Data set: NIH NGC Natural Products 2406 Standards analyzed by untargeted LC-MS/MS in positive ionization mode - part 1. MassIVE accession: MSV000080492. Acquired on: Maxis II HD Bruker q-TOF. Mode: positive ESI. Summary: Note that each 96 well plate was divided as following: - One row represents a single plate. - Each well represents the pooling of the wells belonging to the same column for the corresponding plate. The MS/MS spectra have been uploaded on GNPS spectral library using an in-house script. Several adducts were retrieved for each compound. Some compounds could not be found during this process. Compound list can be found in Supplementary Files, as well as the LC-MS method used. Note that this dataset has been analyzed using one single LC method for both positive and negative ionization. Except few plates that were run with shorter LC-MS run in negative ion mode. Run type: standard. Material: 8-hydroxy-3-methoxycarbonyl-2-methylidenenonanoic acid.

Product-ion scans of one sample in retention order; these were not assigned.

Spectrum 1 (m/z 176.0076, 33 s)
{[95.0085, 100]; [86.0024, 54]; [116.0062, 34]; [104.0120, 19]; [76.9982, 10]; [96.0057, 7]; [86.9914, 7]; [103.9882, 6]; [107.0001, 5]; [110.9856, 5]; [124.9905, 5]; [106.0110, 3]; [118.9929, 3]; [97.9926, 3]; [125.0089, 3]; [116.9985, 3]; [88.9356, 2]; [95.9823, 2]; [113.0169, 2]; [134.9780, 2]}

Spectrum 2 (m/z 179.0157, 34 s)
{[101.0014, 100]; [159.0074, 35]; [140.0101, 21]; [142.9799, 19]; [76.9551, 12]; [110.0058, 12]; [78.9925, 9]; [138.9986, 5]}

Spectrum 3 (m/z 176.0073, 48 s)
{[95.0090, 100]; [86.0021, 77]; [116.0051, 49]; [104.0115, 38]; [125.0085, 24]; [97.0022, 13]; [95.9957, 12]; [76.9962, 10]; [146.0005, 9]; [139.9943, 8]; [101.0073, 8]; [86.9968, 7]; [77.9970, 7]; [107.9882, 6]; [78.0127, 6]; [119.9111, 5]; [105.0458, 4]; [106.9962, 4]; [108.9933, 4]; [104.0830, 3]}

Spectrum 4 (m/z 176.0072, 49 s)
{[95.0084, 100]; [86.0033, 38]; [104.0140, 31]; [116.0050, 26]; [146.0061, 19]; [95.9964, 19]; [76.9953, 15]; [86.9933, 11]; [125.0114, 6]; [97.9935, 3]; [106.9952, 3]; [105.0123, 3]; [118.0006, 3]; [107.0209, 2]; [97.0106, 2]}

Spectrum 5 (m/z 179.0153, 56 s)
{[101.0026, 100]; [159.0083, 19]; [97.0036, 18]; [140.9931, 14]; [140.0156, 13]; [98.0015, 13]; [89.9986, 12]; [102.9963, 10]; [99.0038, 10]; [143.9803, 9]; [142.9777, 8]; [125.9612, 5]}

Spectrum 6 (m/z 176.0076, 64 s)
{[95.0093, 100]; [104.0151, 56]; [116.0057, 52]; [86.0027, 48]; [95.9998, 28]; [86.9937, 20]; [156.9734, 8]; [77.9951, 7]; [97.9962, 6]; [116.9930, 5]; [137.0012, 5]; [90.1211, 5]; [103.9751, 5]; [106.9929, 4]; [125.0102, 4]; [146.0066, 4]; [76.9991, 4]; [154.9660, 4]; [72.9846, 3]; [103.9257, 3]; [90.9903, 3]; [85.9545, 3]; [87.0597, 3]; [126.0166, 2]}

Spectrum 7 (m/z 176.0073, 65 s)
{[95.0093, 100]; [116.0061, 63]; [86.0030, 54]; [104.0141, 41]; [96.0007, 27]; [107.0011, 11]; [103.9983, 11]; [146.0059, 11]; [125.0127, 9]; [86.9937, 7]; [85.8993, 6]; [77.9865, 6]; [97.0036, 5]; [89.9988, 5]; [94.9882, 4]; [116.9919, 3]; [101.1307, 2]; [129.8987, 2]; [107.9876, 2]}

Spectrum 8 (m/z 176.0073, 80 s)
{[95.0088, 100]; [104.0148, 40]; [116.0040, 37]; [86.0031, 23]; [86.9920, 10]; [107.0025, 9]; [95.9652, 8]; [125.0091, 7]; [120.0006, 5]; [117.0016, 5]; [78.9967, 5]; [96.0062, 5]; [77.9888, 4]; [146.0129, 4]; [126.0084, 4]; [95.1283, 3]; [107.9969, 3]}

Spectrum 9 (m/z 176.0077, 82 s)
{[95.0083, 100]; [116.0073, 71]; [86.0021, 68]; [104.0142, 38]; [86.9931, 31]; [146.0080, 27]; [125.0089, 26]; [137.0073, 11]; [72.9878, 10]; [102.9501, 9]; [76.9976, 8]; [107.0006, 6]; [117.9682, 5]}

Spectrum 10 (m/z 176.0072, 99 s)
{[95.0084, 100]; [86.0036, 65]; [104.0146, 54]; [116.0043, 36]; [116.9961, 13]; [146.0078, 8]; [96.0037, 6]; [86.0442, 6]; [136.9988, 5]; [76.9983, 4]; [118.0015, 4]; [137.1052, 4]; [105.0100, 4]; [87.9981, 4]; [109.9824, 4]; [90.1151, 4]; [108.9957, 3]; [86.9937, 3]; [74.9755, 3]; [97.9953, 3]; [100.9366, 2]; [95.1140, 2]}

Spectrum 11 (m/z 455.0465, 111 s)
{[153.0193, 100]; [263.0083, 86]; [154.0238, 28]; [301.0342, 19]; [143.0340, 19]; [144.0388, 17]; [208.9745, 15]; [107.8607, 13]; [152.9537, 12]; [323.0123, 12]; [226.9841, 11]; [307.0076, 10]; [322.9448, 10]; [218.9857, 10]; [79.0163, 10]; [353.0172, 9]; [389.0460, 8]; [305.0002, 8]; [338.0211, 8]; [179.0311, 8]; [354.0145, 8]; [146.9749, 8]; [219.0164, 8]; [182.9884, 7]; [382.9985, 7]; [378.0201, 7]; [347.0135, 7]; [364.9987, 7]}

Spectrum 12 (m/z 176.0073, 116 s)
{[95.0083, 100]; [104.0145, 35]; [116.0052, 27]; [76.9990, 15]; [86.9929, 14]; [86.0029, 11]; [107.0005, 11]; [146.0062, 11]; [77.9864, 8]; [117.0005, 5]; [86.0481, 4]; [124.9870, 3]; [108.9934, 3]; [95.9942, 3]; [85.9741, 3]; [95.0882, 3]; [96.9940, 3]; [137.0008, 2]; [156.9823, 2]; [108.0116, 2]; [105.0135, 2]; [118.0005, 2]; [125.0122, 2]; [95.0474, 2]; [112.9872, 2]; [111.0874, 2]; [148.0013, 2]}

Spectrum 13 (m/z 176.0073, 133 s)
{[95.0085, 100]; [86.0027, 30]; [104.0140, 29]; [86.9928, 18]; [146.0081, 10]; [107.0034, 10]; [116.0062, 8]; [81.9968, 5]; [108.9958, 5]; [96.0102, 4]; [76.9991, 4]; [125.0108, 4]; [76.9754, 4]; [72.9871, 3]; [95.9805, 3]; [80.0116, 3]; [170.9937, 3]; [80.9805, 3]; [86.1112, 2]; [137.9699, 2]; [107.9880, 2]; [108.0098, 2]; [96.1019, 2]; [130.0181, 2]; [104.0594, 2]; [152.9582, 2]; [72.9371, 2]; [96.0775, 2]}

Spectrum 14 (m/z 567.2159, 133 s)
{[295.1035, 100]; [296.1165, 24]; [295.0641, 15]; [442.2057, 12]; [172.0465, 9]; [385.1098, 9]; [313.1158, 8]; [264.1667, 8]; [426.9981, 7]; [483.2116, 7]; [153.1212, 7]; [260.9565, 7]; [148.0745, 6]; [407.0990, 6]; [291.8696, 5]}

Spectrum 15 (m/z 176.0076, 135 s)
{[95.0080, 100]; [86.0030, 47]; [104.0134, 42]; [116.0045, 29]; [106.9994, 14]; [125.0091, 14]; [86.9947, 12]; [77.9867, 9]; [137.0047, 6]; [97.9993, 4]; [116.9953, 4]; [146.0067, 4]; [86.0750, 3]; [87.8924, 2]; [152.9869, 1]; [104.1169, 1]}

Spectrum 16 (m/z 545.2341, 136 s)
{[273.1229, 100]; [107.0485, 90]; [245.1259, 73]; [148.0759, 56]; [274.1276, 15]; [139.0865, 15]; [246.1301, 9]; [108.0518, 6]; [176.0706, 3]; [140.0887, 2]; [160.0780, 2]; [545.2287, 2]; [70.0662, 2]; [189.0733, 2]; [149.0801, 2]; [425.0306, 2]; [298.0860, 2]; [133.0496, 1]; [101.0024, 1]; [200.1012, 1]; [193.0492, 1]; [228.2392, 1]; [379.1245, 1]; [230.1179, 1]; [148.1444, 1]; [174.0833, 1]; [253.0995, 1]; [106.8847, 1]}

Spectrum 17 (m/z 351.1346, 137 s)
{[107.0483, 100]; [273.1221, 80]; [245.1281, 35]; [274.1253, 10]; [148.0745, 10]; [108.0542, 10]; [133.0510, 9]; [246.1419, 6]; [139.0846, 4]; [149.0807, 3]; [175.0860, 3]; [165.9925, 3]; [184.0801, 2]; [235.9992, 2]; [118.1217, 2]; [136.9545, 2]; [131.0450, 2]; [171.0808, 2]; [146.0608, 2]; [79.0527, 2]; [271.0577, 2]; [215.1181, 2]; [133.0322, 2]; [276.2763, 1]; [273.0474, 1]; [161.0705, 1]; [334.2121, 1]; [132.0313, 1]}

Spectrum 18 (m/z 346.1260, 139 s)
{[332.1125, 100]; [155.0562, 61]; [346.1287, 56]; [210.0553, 43]; [200.0709, 37]; [154.0682, 37]; [314.1000, 36]; [142.0627, 22]; [228.0633, 21]; [333.1185, 19]; [91.0561, 17]; [272.0810, 15]; [159.1154, 15]; [182.0555, 15]; [201.0641, 14]; [143.0499, 13]; [189.0119, 12]; [127.0522, 11]; [284.1395, 9]; [183.0668, 9]; [290.1053, 9]; [217.0520, 8]; [150.0091, 8]; [198.0603, 8]; [328.1180, 8]; [115.0546, 7]; [333.2588, 7]; [87.0452, 7]}

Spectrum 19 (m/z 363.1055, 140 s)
{[363.1058, 100]; [165.0554, 58]; [219.0679, 29]; [193.0507, 26]; [155.0700, 22]; [122.0371, 22]; [217.0466, 18]; [273.0777, 16]; [137.0611, 13]; [199.0670, 12]; [183.0594, 11]; [130.0404, 10]; [105.0459, 9]; [235.0624, 9]; [217.0874, 9]; [158.0647, 9]; [242.9970, 8]; [135.0842, 8]; [271.0620, 8]; [205.0407, 8]; [202.0879, 7]; [245.0857, 7]; [141.0689, 7]; [191.0749, 7]; [291.0922, 7]; [181.0511, 7]; [205.0824, 7]; [79.0198, 6]}

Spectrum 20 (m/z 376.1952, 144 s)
{[340.1744, 100]; [214.1464, 79]; [210.1474, 72]; [152.1414, 64]; [292.1511, 43]; [110.0587, 35]; [280.1553, 32]; [322.1687, 31]; [154.1575, 28]; [138.0530, 23]; [182.1614, 23]; [304.1635, 23]; [256.1537, 22]; [227.1493, 22]; [267.0889, 19]; [97.0298, 18]; [226.1395, 18]; [81.0310, 18]; [323.1718, 15]; [198.1477, 15]; [99.0371, 13]; [325.1776, 13]; [238.0265, 13]; [141.0596, 13]; [72.0441, 12]; [83.0103, 12]; [91.0560, 12]; [143.0248, 12]}

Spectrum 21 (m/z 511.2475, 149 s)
{[267.1193, 100]; [268.1248, 15]; [266.1316, 12]; [328.1344, 10]; [227.1074, 8]; [223.1201, 8]; [301.0966, 8]; [177.0902, 7]; [150.9886, 7]; [230.0659, 6]; [265.1117, 6]; [166.0479, 6]; [205.1959, 6]; [243.1043, 6]; [353.1061, 5]; [264.7855, 5]; [403.1862, 4]; [355.0018, 4]}

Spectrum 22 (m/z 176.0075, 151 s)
{[95.0094, 100]; [86.0021, 23]; [104.0140, 22]; [116.0067, 21]; [96.0022, 18]; [86.9980, 7]; [125.0099, 6]; [105.0178, 5]; [74.9759, 4]; [116.1393, 4]; [107.9891, 4]; [97.9907, 4]; [79.0263, 3]; [76.9972, 3]; [136.9602, 3]; [95.8639, 3]; [106.9986, 3]; [82.9658, 2]; [147.1141, 2]; [146.1872, 1]; [146.0063, 1]}

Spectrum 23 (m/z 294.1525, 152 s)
{[213.1108, 100]; [153.0915, 68]; [259.1162, 39]; [144.9903, 22]; [185.1214, 22]; [199.0969, 21]; [216.1498, 16]; [241.1064, 16]; [113.0258, 14]; [96.0872, 12]; [83.0480, 11]; [170.1362, 10]; [177.0856, 10]; [224.1002, 10]; [168.1410, 10]; [196.1095, 9]; [262.2598, 8]; [97.0659, 8]; [128.0594, 8]; [279.0659, 8]; [214.1148, 7]; [127.1057, 7]; [215.1183, 7]; [159.0760, 6]; [176.0303, 6]; [135.0804, 6]; [159.0403, 6]; [195.0964, 6]}

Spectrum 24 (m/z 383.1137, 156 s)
{[203.0331, 100]; [305.1020, 84]; [147.0458, 20]; [131.0478, 8]; [306.1094, 6]; [159.0458, 5]; [204.0387, 4]; [91.0554, 3]; [248.0182, 2]; [202.0400, 2]; [161.0263, 2]; [92.0618, 2]; [186.9292, 2]; [148.0458, 2]; [141.9909, 2]; [217.0821, 2]}

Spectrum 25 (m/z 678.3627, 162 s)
{[678.3716, 100]; [308.2954, 28]; [290.2846, 22]; [660.3607, 16]; [326.3076, 15]; [159.0295, 8]; [309.2990, 7]; [502.3415, 6]; [95.0838, 5]; [141.0189, 5]; [291.2851, 5]; [661.3602, 4]; [484.3358, 4]; [113.0233, 3]; [74.0595, 3]; [149.1304, 3]; [642.3474, 3]; [327.3102, 3]; [220.2030, 3]; [123.1172, 2]; [81.0696, 2]; [83.0861, 2]; [105.0731, 2]; [135.1181, 2]; [344.3207, 2]; [133.1023, 2]; [107.0841, 2]; [109.0971, 2]}

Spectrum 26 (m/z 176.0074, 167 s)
{[95.0087, 100]; [86.0031, 44]; [104.0147, 34]; [116.0051, 14]; [76.9994, 12]; [86.9997, 9]; [125.0091, 8]; [95.9972, 7]; [107.0013, 6]; [77.9860, 5]; [118.0291, 4]; [72.9929, 4]; [107.0459, 4]; [137.0002, 3]; [100.9822, 3]; [79.9830, 3]; [87.9285, 3]; [85.0952, 3]; [78.9955, 3]; [108.0123, 3]; [146.0058, 3]; [99.0019, 3]; [103.9233, 2]; [92.9485, 2]; [105.0016, 2]; [77.0552, 2]; [81.9252, 1]}

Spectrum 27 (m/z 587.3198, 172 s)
{[311.2350, 100]; [329.2505, 55]; [133.1004, 42]; [312.2426, 34]; [187.1476, 23]; [173.1330, 21]; [330.2542, 15]; [257.1862, 15]; [79.0207, 13]; [255.1757, 13]; [239.1787, 11]; [145.0990, 10]; [163.1118, 8]; [131.0845, 8]; [293.2235, 7]; [199.1492, 6]; [119.0863, 6]; [185.1335, 5]; [183.1223, 4]; [197.1266, 4]; [186.1375, 4]; [109.1003, 4]; [90.9085, 4]; [211.1465, 4]; [285.2266, 4]; [408.2358, 4]; [215.1712, 3]; [147.1145, 3]}

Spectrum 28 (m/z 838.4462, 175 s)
{[430.2220, 100]; [431.2248, 30]; [182.0789, 12]; [271.1308, 9]; [432.2277, 4]; [289.1418, 2]; [272.1337, 2]; [183.0820, 1]}

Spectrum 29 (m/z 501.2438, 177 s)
{[233.1181, 100]; [151.0382, 31]; [197.0961, 26]; [215.1066, 25]; [145.0647, 18]; [234.1205, 14]; [187.1105, 12]; [173.0596, 12]; [251.1272, 11]; [216.1117, 9]; [107.0494, 8]; [133.0268, 8]; [161.0512, 8]; [149.0239, 8]; [177.0564, 7]; [159.0435, 7]; [159.0823, 6]; [198.1002, 6]; [160.0820, 5]; [133.0639, 5]; [114.0884, 4]; [185.0955, 4]; [189.1288, 4]; [359.1939, 3]; [173.1012, 3]; [91.0579, 3]; [174.0620, 3]; [142.0306, 3]}

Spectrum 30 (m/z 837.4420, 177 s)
{[430.2222, 100]; [431.2266, 16]; [182.0796, 12]; [271.1314, 11]; [432.2278, 2]; [289.1405, 1]}

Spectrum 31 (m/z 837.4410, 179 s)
{[430.2217, 100]; [271.1285, 21]; [431.2239, 21]; [182.0783, 12]; [430.1570, 6]; [432.2308, 3]; [272.1410, 3]; [431.1566, 3]; [429.3729, 3]; [455.6892, 3]; [372.4152, 3]; [474.2120, 2]; [209.7893, 2]; [184.0797, 2]; [215.1051, 2]; [369.0966, 2]; [239.0802, 2]; [747.2799, 2]; [135.0798, 2]; [290.1557, 2]; [289.1377, 2]; [441.1499, 2]; [209.1232, 1]; [156.8907, 1]; [697.7023, 1]; [181.1047, 1]; [338.1170, 1]; [729.1108, 1]}

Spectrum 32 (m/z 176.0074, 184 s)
{[95.0091, 100]; [116.0069, 57]; [86.0027, 52]; [104.0141, 49]; [96.0003, 22]; [107.0005, 12]; [125.0144, 9]; [77.9865, 8]; [108.0107, 5]; [118.9950, 5]; [90.9773, 5]; [86.9942, 4]; [85.9649, 4]; [99.0037, 4]; [107.9900, 4]; [74.9670, 4]; [100.9957, 3]; [87.9081, 3]; [146.0064, 3]; [116.9937, 3]; [97.9961, 3]; [76.8947, 2]; [104.1395, 2]; [134.9777, 2]; [76.9930, 2]; [97.0008, 2]; [89.9198, 2]}

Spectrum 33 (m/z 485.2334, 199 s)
{[177.0904, 100]; [149.0955, 96]; [195.0991, 88]; [135.0787, 80]; [163.0764, 53]; [191.0704, 40]; [241.1044, 33]; [209.0791, 29]; [107.0869, 27]; [117.0665, 23]; [227.1277, 21]; [109.0282, 20]; [131.0847, 19]; [209.1156, 14]; [121.0993, 12]; [121.0641, 12]; [167.0695, 12]; [227.0926, 10]; [91.0631, 9]; [167.1070, 9]; [159.0837, 9]; [93.0654, 8]; [241.1383, 8]; [79.0511, 8]; [181.1182, 8]; [162.1170, 7]; [178.0883, 7]; [119.0878, 6]}

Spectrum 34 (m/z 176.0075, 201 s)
{[95.0098, 100]; [86.0036, 47]; [104.0140, 39]; [116.0063, 36]; [95.9984, 16]; [76.9982, 11]; [106.9969, 11]; [86.9912, 10]; [125.0137, 9]; [97.9962, 9]; [107.9990, 7]; [85.9764, 5]; [136.9573, 4]; [77.9793, 4]; [96.9986, 3]; [72.9910, 3]; [134.9701, 3]; [127.0091, 3]; [94.9819, 3]; [124.9468, 3]; [146.0049, 2]; [102.9537, 2]; [82.9413, 2]}

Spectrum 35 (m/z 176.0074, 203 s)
{[86.0030, 100]; [95.0094, 99]; [116.0050, 43]; [104.0136, 42]; [146.0072, 31]; [96.0012, 21]; [76.9957, 16]; [125.0108, 13]; [77.9880, 11]; [105.0064, 9]; [72.9917, 9]; [107.9904, 8]; [109.9864, 7]; [116.1278, 7]; [74.0118, 6]; [106.0140, 6]; [87.9913, 6]; [79.9813, 6]; [107.0044, 6]; [138.9722, 5]; [97.9972, 3]}

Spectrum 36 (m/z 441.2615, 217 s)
{[441.2621, 100]; [423.2554, 24]; [425.2314, 23]; [245.0793, 21]; [163.0752, 19]; [213.0527, 15]; [123.0446, 15]; [243.0644, 9]; [283.0894, 8]; [162.0681, 8]; [246.0808, 8]; [214.0592, 7]; [271.0960, 7]; [227.0634, 6]; [257.0781, 6]; [95.0862, 6]; [149.0602, 6]; [177.0914, 6]; [230.0596, 6]; [229.0462, 5]; [241.0847, 5]; [285.1103, 5]; [151.0734, 5]; [238.0586, 5]; [137.0569, 5]; [269.0841, 5]; [177.0530, 4]; [254.1769, 4]}

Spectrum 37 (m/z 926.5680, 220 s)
{[455.2787, 100]; [123.0433, 46]; [456.2811, 24]; [437.2687, 12]; [149.0593, 11]; [163.0746, 6]; [124.0480, 5]; [438.2726, 5]; [331.2285, 4]; [189.0905, 4]; [161.0587, 4]; [203.1047, 3]; [457.2827, 3]; [175.0729, 3]; [191.1062, 2]; [217.1227, 2]; [179.0684, 2]; [332.2263, 2]; [150.0633, 2]; [345.2048, 1]; [177.0893, 1]; [471.2298, 1]; [265.1839, 1]}

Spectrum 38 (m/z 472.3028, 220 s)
{[123.0436, 100]; [455.2775, 35]; [149.0599, 19]; [437.2685, 12]; [456.2863, 10]; [189.0904, 7]; [124.0483, 6]; [203.1049, 6]; [163.0740, 5]; [161.0571, 4]; [438.2710, 4]; [331.2263, 3]; [179.0730, 3]; [175.0737, 3]; [137.0591, 3]; [125.0574, 2]; [137.0232, 2]; [332.2350, 2]; [153.0182, 2]; [177.0896, 2]; [121.0649, 2]; [176.0763, 2]; [147.0418, 1]; [150.0639, 1]; [190.1001, 1]; [148.0552, 1]; [151.0770, 1]; [107.0862, 1]}

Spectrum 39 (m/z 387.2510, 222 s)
{[387.2533, 100]; [123.0438, 91]; [248.9604, 11]; [188.9718, 9]; [170.9483, 7]; [297.1227, 6]; [230.9512, 5]; [249.9760, 5]; [111.0425, 5]; [277.2028, 5]; [371.1974, 4]; [154.9843, 4]; [121.0956, 4]; [97.0627, 3]; [95.0490, 3]; [137.0567, 3]; [152.9467, 2]; [250.9585, 2]}

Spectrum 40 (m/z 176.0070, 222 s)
{[104.0135, 100]; [95.0082, 85]; [116.0037, 49]; [86.0014, 40]; [86.9916, 24]; [146.0058, 18]; [125.0111, 17]; [77.9992, 9]; [78.9904, 9]; [87.9956, 8]; [108.9960, 8]; [98.9833, 8]; [107.0003, 7]; [77.9861, 7]; [95.9974, 7]; [76.9951, 6]; [137.9243, 5]; [100.0027, 4]}

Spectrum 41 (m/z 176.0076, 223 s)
{[95.0087, 100]; [116.0045, 47]; [104.0135, 27]; [86.0033, 21]; [77.9859, 9]; [76.9931, 8]; [95.9982, 7]; [125.0094, 7]; [117.0044, 6]; [94.9876, 5]; [136.9656, 5]; [103.9876, 5]; [126.0077, 4]; [109.0229, 4]; [137.0034, 4]; [116.0367, 4]; [137.1721, 4]; [116.0791, 4]; [86.9919, 3]; [95.9691, 3]; [146.0126, 2]; [99.8664, 2]}

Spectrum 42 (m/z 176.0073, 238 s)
{[95.0091, 100]; [86.0011, 59]; [116.0069, 37]; [86.9921, 32]; [76.9976, 24]; [95.9990, 14]; [77.9908, 12]; [98.9947, 12]; [97.9932, 11]; [108.9813, 11]; [106.9947, 10]; [72.9898, 10]; [105.0123, 10]; [109.0224, 9]; [78.8953, 9]; [132.0157, 7]}

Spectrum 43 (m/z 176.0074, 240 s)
{[95.0090, 100]; [104.0138, 28]; [86.0046, 22]; [77.0000, 17]; [116.0037, 9]; [96.0043, 7]; [146.0105, 7]; [78.9597, 5]; [125.0102, 4]; [74.9756, 4]}

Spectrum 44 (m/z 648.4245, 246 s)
{[103.0369, 100]; [165.0922, 46]; [247.2045, 44]; [87.0435, 32]; [71.0838, 31]; [631.4000, 24]; [121.0642, 23]; [291.2302, 22]; [279.1461, 21]; [89.0587, 21]; [209.1202, 17]; [131.0685, 17]; [147.0654, 16]; [317.2474, 15]; [235.1098, 15]; [505.2632, 13]; [506.2776, 13]; [119.0517, 13]; [177.1128, 12]; [459.2644, 12]; [91.0548, 12]; [175.0947, 12]; [97.0640, 11]; [191.0919, 11]; [261.2253, 10]; [104.0618, 10]; [203.0329, 10]; [221.1425, 10]}

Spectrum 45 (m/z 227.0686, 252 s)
{[227.0673, 100]; [199.0365, 53]; [171.0415, 36]; [128.0603, 33]; [184.0504, 30]; [115.0566, 30]; [155.0531, 27]; [131.0483, 26]; [127.0538, 25]; [199.0738, 24]; [129.0664, 19]; [200.0419, 15]; [152.0603, 15]; [155.0828, 15]; [105.0657, 14]; [200.0766, 12]; [90.1199, 11]; [102.0448, 10]; [171.0820, 8]; [143.0829, 8]; [181.0607, 7]; [212.0468, 6]; [156.0585, 6]; [175.0264, 6]; [95.0462, 6]; [160.0502, 5]; [91.0351, 5]; [156.0276, 5]}

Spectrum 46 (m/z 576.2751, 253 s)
{[227.0694, 100]; [228.0724, 15]; [199.0412, 13]; [171.0829, 8]; [199.0759, 8]; [143.0853, 6]; [226.0534, 4]; [291.0889, 4]; [276.2354, 3]; [181.0655, 3]; [200.0757, 3]; [158.0624, 3]; [250.0635, 2]; [192.1356, 2]; [159.0400, 2]; [227.0161, 2]}

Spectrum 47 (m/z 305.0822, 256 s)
{[227.0713, 100]; [128.0647, 37]; [171.0801, 20]; [79.0200, 18]; [143.0867, 16]; [228.0728, 12]; [155.0620, 11]; [115.0554, 7]; [80.0279, 4]; [199.0546, 4]; [199.0758, 4]; [155.0853, 3]; [183.0808, 3]; [129.0675, 3]; [172.0833, 3]; [131.0482, 3]; [131.0290, 2]; [200.0767, 2]; [143.0499, 2]; [227.0172, 2]; [182.0787, 2]; [118.9769, 2]; [184.0854, 2]; [91.0569, 2]; [141.0704, 2]; [229.8932, 1]; [228.2396, 1]}

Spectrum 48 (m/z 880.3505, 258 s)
{[451.1776, 100]; [227.0719, 58]; [249.0538, 45]; [452.1801, 32]; [228.0747, 15]; [250.0579, 6]; [267.0632, 5]; [453.1882, 3]; [351.1302, 2]; [349.1070, 2]; [123.0432, 1]; [199.0772, 1]; [229.0754, 1]; [290.0827, 1]; [249.0050, 1]; [268.0660, 1]}

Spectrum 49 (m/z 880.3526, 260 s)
{[451.1766, 100]; [227.0723, 62]; [249.0542, 32]; [452.1794, 29]; [228.0755, 14]; [250.0585, 8]; [267.0649, 8]; [453.1878, 5]; [209.0238, 3]; [199.0758, 3]; [187.0344, 2]; [351.1210, 2]; [199.0434, 2]; [229.0757, 1]; [248.9548, 1]; [123.0417, 1]; [290.0847, 1]; [454.1789, 1]; [452.1323, 1]}

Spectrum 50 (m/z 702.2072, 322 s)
{[299.0598, 100]; [355.0710, 95]; [225.0423, 69]; [285.0103, 61]; [371.0996, 57]; [223.0625, 55]; [91.0568, 53]; [359.0295, 32]; [429.0902, 27]; [445.1215, 26]; [300.0618, 24]; [167.0553, 18]; [301.0617, 18]; [341.0148, 17]; [297.0826, 16]; [286.0120, 15]; [266.9963, 14]; [281.0498, 14]; [149.0426, 12]; [430.0940, 11]; [303.0234, 11]; [360.0346, 11]; [226.0411, 10]; [372.1045, 10]; [356.0687, 10]; [207.0301, 9]; [73.0487, 7]; [73.0401, 7]}

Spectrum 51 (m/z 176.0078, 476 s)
{[95.0082, 100]; [86.0025, 48]; [104.0140, 35]; [116.0054, 32]; [95.9997, 17]; [86.9930, 12]; [76.9978, 9]; [77.9885, 8]; [125.0102, 8]; [146.0085, 7]; [137.0000, 6]; [97.9950, 5]; [106.9999, 4]; [118.9935, 3]; [109.9877, 3]; [88.0003, 3]; [97.0043, 2]; [102.9512, 2]; [79.0209, 2]; [116.9953, 2]; [108.9934, 2]; [94.9846, 2]; [93.0769, 2]; [73.9814, 2]; [134.9780, 2]; [76.8800, 1]; [116.9480, 1]; [89.9978, 1]}

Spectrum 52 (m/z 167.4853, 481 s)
{[100.0005, 100]; [101.9974, 42]; [92.9915, 30]; [108.0197, 24]; [93.0193, 21]; [101.0034, 14]; [111.0014, 14]; [82.9769, 14]; [139.9252, 13]; [137.0126, 13]; [90.9981, 13]; [154.0038, 12]; [108.9600, 9]; [154.9625, 9]; [110.0069, 9]; [102.9862, 8]; [109.0040, 8]; [155.9614, 8]; [151.9995, 8]; [135.9866, 7]; [120.9810, 7]; [92.0497, 6]; [88.9584, 5]}

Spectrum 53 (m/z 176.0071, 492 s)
{[95.0089, 100]; [86.0032, 40]; [116.0073, 23]; [109.9878, 13]; [86.9904, 12]; [96.0081, 12]; [104.0142, 11]; [76.9969, 11]; [77.9864, 7]; [125.0090, 6]; [146.0079, 6]; [105.0135, 6]; [138.9726, 5]; [95.9932, 4]; [96.9998, 4]; [87.9949, 3]; [107.0027, 3]; [118.9490, 3]; [120.9640, 3]; [86.0691, 3]; [98.9947, 3]; [152.9922, 2]; [96.0442, 2]; [103.9941, 2]; [137.0003, 2]; [102.9495, 2]}

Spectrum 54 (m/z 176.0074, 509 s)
{[95.0098, 100]; [104.0134, 36]; [86.0034, 32]; [116.0069, 20]; [76.9976, 15]; [125.0096, 10]; [87.9946, 9]; [106.9992, 8]; [72.9914, 8]; [146.0075, 8]; [97.9953, 5]; [156.9634, 5]; [86.9945, 3]; [76.9807, 3]; [87.0383, 3]; [95.0383, 3]; [97.0062, 3]; [119.9916, 3]; [96.0030, 3]; [74.9716, 2]; [115.9257, 2]; [108.9941, 2]}
